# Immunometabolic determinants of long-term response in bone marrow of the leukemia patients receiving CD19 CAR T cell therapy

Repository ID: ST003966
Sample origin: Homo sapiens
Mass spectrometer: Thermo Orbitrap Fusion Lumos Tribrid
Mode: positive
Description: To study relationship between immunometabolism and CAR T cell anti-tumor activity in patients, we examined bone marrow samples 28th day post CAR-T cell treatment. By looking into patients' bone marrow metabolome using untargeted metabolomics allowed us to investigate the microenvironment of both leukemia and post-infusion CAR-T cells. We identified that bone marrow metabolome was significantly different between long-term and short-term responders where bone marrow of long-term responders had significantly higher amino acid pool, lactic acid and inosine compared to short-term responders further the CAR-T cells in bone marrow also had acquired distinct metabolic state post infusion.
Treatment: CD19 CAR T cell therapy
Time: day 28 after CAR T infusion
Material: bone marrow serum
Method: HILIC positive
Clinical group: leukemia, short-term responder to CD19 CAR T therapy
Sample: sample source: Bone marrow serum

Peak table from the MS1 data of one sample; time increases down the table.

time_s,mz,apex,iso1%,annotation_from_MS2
57,352.2693,1.9e6,-,
58,426.3426,1.1e7,21,C21H48NO7+
58,368.3006,9.3e6,22,
58,484.3841,6.9e6,26,
58,351.2741,3.4e6,-,
58,312.1595,2.9e6,-,
58,586.4523,2.4e6,-,
58,470.3319,2.0e6,-,
58,359.3155,4.8e7,23,MG 18:0; C21H42O4 [M+H]+
58,341.3049,4.3e7,23,C21H41O3+
58,376.3420,2.4e7,22,
58,357.3000,1.2e7,22,C21H41O4+
58,293.2324,9.2e6,16,C15H33O5+
58,339.2894,8.1e6,20,C21H39O3+
58,265.2526,8.1e6,19,
58,267.2683,4.8e6,-,
58,528.4103,3.9e6,25,
58,310.2590,3.3e6,-,
58,412.2907,2.9e6,-,
58,247.2420,2.0e6,-,
59,331.2843,3.2e7,20,
59,313.2738,3.1e7,21,C19H37O3+
59,383.1520,1.6e7,22,C22H24ClN2O2+
59,348.3108,1.5e7,-,
59,134.0599,7.9e6,10,
59,374.3264,7.8e6,-,
59,412.3269,6.5e6,21,
59,470.3686,5.8e6,25,
59,235.1905,5.2e6,-,
59,572.4366,4.2e6,32,
59,354.2849,3.1e6,-,
59,354.2486,2.7e6,-,
59,630.4785,2.3e6,-,
59,556.4053,1.9e6,-,
59,355.2842,7.4e7,21,C21H39O4+
59,286.1438,2.8e7,18,C17H20NO3+
59,456.3530,1.1e7,19,C22H50NO8+
59,514.3948,8.3e6,31,
59,498.3635,5.2e6,-,
59,408.1208,4.4e6,-,
59,466.4251,3.0e6,-,
59,279.2167,3.0e6,-,
59,279.1803,2.9e6,-,
59,326.3054,2.9e6,-,
59,674.5043,2.8e6,-,
60,390.3214,1.4e7,-,
60,398.3112,1.4e7,21,C19H44NO7+
60,283.1078,1.3e7,15,
60,373.2948,1.2e7,-,C21H41O5+
60,340.2694,1.2e7,-,
60,440.3218,1.1e7,26,
60,323.2430,5.2e6,-,
60,616.4629,4.6e6,41,
60,407.3885,3.8e6,-,
60,477.3582,3.1e6,-,
60,353.2675,2.9e6,32,
60,425.3990,2.3e6,-,
60,395.2770,2.2e6,-,
60,718.5306,2.1e6,-,
60,221.1748,2.1e6,-,
60,423.3834,2.1e6,-,
60,255.2320,2.1e6,-,
60,350.1223,7.8e8,17,
60,299.1392,5.6e7,18,C17H19N2O3+
60,585.2694,2.7e7,35,
60,584.2628,2.0e7,-,
60,265.2010,1.6e7,14,
60,382.2799,1.4e7,15,
60,561.4871,6.6e6,40,
60,199.1693,6.2e6,-,
60,499.3709,5.5e6,35,
60,550.4055,5.1e6,60,
60,470.3504,4.9e6,59,
60,181.1588,4.6e6,-,
60,581.2391,3.9e6,45,
60,327.2531,2.8e6,-,
60,282.2275,2.8e6,-,
60,163.1481,2.7e6,-,
60,660.4889,2.6e6,-,
61,281.0897,6.4e7,14,
61,415.2116,5.0e7,23,
61,224.0631,4.2e7,12,
61,432.2381,1.8e7,-,
61,324.2381,1.4e7,-,C15H34NO6+
61,558.4208,8.4e6,31,
61,492.3638,8.2e6,62,
61,119.0855,8.2e6,-,
61,521.3847,6.8e6,57,
61,127.0666,5.8e6,-,
61,602.4469,3.8e6,-,
61,127.0353,3.4e6,-,
61,572.9201,3.2e6,-,
61,533.4564,3.0e6,-,
61,551.4665,2.3e6,58,
61,135.0804,2.1e6,-,
61,307.2117,1.8e6,-,
61,240.1807,8.8e7,-,
61,500.3792,1.8e7,22,
61,253.2526,1.3e7,17,C17H33O+
61,514.3766,1.1e7,61,
